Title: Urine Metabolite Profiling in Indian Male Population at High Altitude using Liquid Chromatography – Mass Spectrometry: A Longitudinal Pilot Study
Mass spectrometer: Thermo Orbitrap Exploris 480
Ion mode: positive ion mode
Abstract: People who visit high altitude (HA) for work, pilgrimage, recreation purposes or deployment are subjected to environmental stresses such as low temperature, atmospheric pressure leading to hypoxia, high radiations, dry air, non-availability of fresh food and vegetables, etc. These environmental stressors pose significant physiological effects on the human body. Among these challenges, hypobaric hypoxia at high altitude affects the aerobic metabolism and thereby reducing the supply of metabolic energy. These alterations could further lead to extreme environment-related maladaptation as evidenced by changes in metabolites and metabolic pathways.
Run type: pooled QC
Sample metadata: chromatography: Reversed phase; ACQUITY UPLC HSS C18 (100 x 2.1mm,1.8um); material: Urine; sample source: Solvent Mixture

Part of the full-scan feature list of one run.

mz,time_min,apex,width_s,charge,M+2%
297.144,4.54,3.0e6,4,-,-
609.778,4.54,3.0e6,4,2,-
270.155,4.54,2.9e6,4,-,-
567.255,4.54,2.9e6,5,-,-
242.150,4.54,2.5e6,5,-,-
170.060,4.56,2.1e7,4,-,-
409.187,4.56,1.3e7,4,-,-
144.081,4.56,1.3e7,4,1,-
118.065,4.56,1.2e7,4,-,-
326.087,4.56,9.2e6,5,-,-
581.234,4.56,7.2e6,4,1,-
641.191,4.56,5.1e6,4,-,-
132.081,4.56,4.7e6,4,-,-
160.076,4.56,3.9e6,5,-,-
189.068,4.56,3.7e6,4,-,-
143.073,4.56,3.6e6,4,-,-
348.069,4.56,3.3e6,4,-,-
130.065,4.56,3.2e6,5,-,-
276.054,4.56,3.0e6,7,-,-
209.138,4.56,3.0e6,4,-,-
539.187,4.56,2.8e6,4,-,-
202.053,4.56,2.5e6,4,-,-
442.207,4.56,2.4e6,6,-,-
513.208,4.56,2.3e6,4,-,-
393.166,4.57,1.9e7,4,1,-
576.182,4.57,1.3e7,4,-,-
226.071,4.57,8.4e6,4,-,-
318.166,4.57,7.8e6,7,-,-
132.044,4.57,6.4e6,5,-,-
553.193,4.57,5.5e6,4,-,-
286.165,4.57,3.7e6,10,-,-
561.277,4.57,3.5e6,4,-,-
720.342,4.57,2.8e6,4,2,-
372.093,4.57,2.6e6,4,-,-
171.055,4.57,2.3e6,5,-,-
342.191,4.57,2.3e6,13,-,-
219.113,4.57,2.3e6,6,-,-
196.060,4.59,7.4e6,4,-,-
226.371,4.59,3.0e6,14,-,-
560.187,4.59,2.9e6,4,-,-
366.130,4.59,2.8e6,4,-,-
215.175,4.59,2.6e6,4,-,-
618.295,4.59,2.6e6,8,-,-
692.372,4.59,2.4e6,4,-,-
273.145,4.59,2.3e6,9,-,-
180.066,4.61,1.7e7,6,1,-
414.199,4.61,1.6e7,4,-,-
265.118,4.61,1.5e7,4,1,-
111.044,4.61,1.3e7,5,-,-
290.160,4.61,9.9e6,4,-,-
302.137,4.61,7.1e6,3,-,-
623.254,4.61,6.0e6,4,-,-
339.095,4.61,5.4e6,4,-,-
338.135,4.61,5.1e6,4,-,-
289.090,4.61,5.0e6,4,-,-
234.134,4.61,4.9e6,6,-,-
207.106,4.61,4.7e6,4,-,-
256.118,4.61,3.7e6,4,-,-
135.044,4.61,3.4e6,5,-,-
529.287,4.61,3.4e6,4,-,-
249.108,4.61,3.4e6,4,-,-
238.108,4.61,3.2e6,5,-,-
638.267,4.61,2.9e6,4,-,-
270.097,4.61,2.9e6,6,-,-
227.032,4.61,2.8e6,5,-,-
266.102,4.61,2.6e6,3,-,-
416.130,4.62,9.0e6,4,-,-
298.165,4.62,5.0e6,5,-,-
155.070,4.62,4.2e6,11,-,-
434.123,4.62,4.1e6,4,-,-
153.055,4.62,3.7e6,5,-,-
373.124,4.62,3.6e6,4,-,-
428.192,4.62,3.1e6,4,-,-
362.138,4.62,2.8e6,5,-,-
359.127,4.62,2.5e6,4,-,-
198.058,4.62,2.4e6,5,-,-
240.098,4.62,2.3e6,4,-,-
255.207,4.64,1.9e7,5,1,-
208.145,4.64,6.5e6,5,-,-
173.081,4.64,5.2e6,5,-,-
168.066,4.64,5.0e6,6,-,-
222.160,4.64,4.7e6,4,-,-
152.034,4.64,4.4e6,4,-,-
262.165,4.64,4.0e6,4,-,-
261.217,4.64,3.5e6,4,-,-
198.113,4.64,3.2e6,6,-,-
190.107,4.64,2.9e6,4,-,-
169.134,4.64,2.3e6,9,-,-
376.124,4.65,1.5e7,5,1,-
332.182,4.65,1.5e7,4,1,-
254.102,4.65,1.5e7,6,-,-
269.150,4.65,1.4e7,5,1,-
231.134,4.65,1.3e7,5,-,-
309.142,4.65,1.1e7,4,1,-
419.130,4.65,1.1e7,5,-,-
224.092,4.65,7.5e6,5,-,-
251.139,4.65,5.7e6,6,-,-
137.060,4.65,4.0e6,10,-,-
243.170,4.65,3.8e6,5,-,-
400.219,4.65,3.4e6,4,-,-
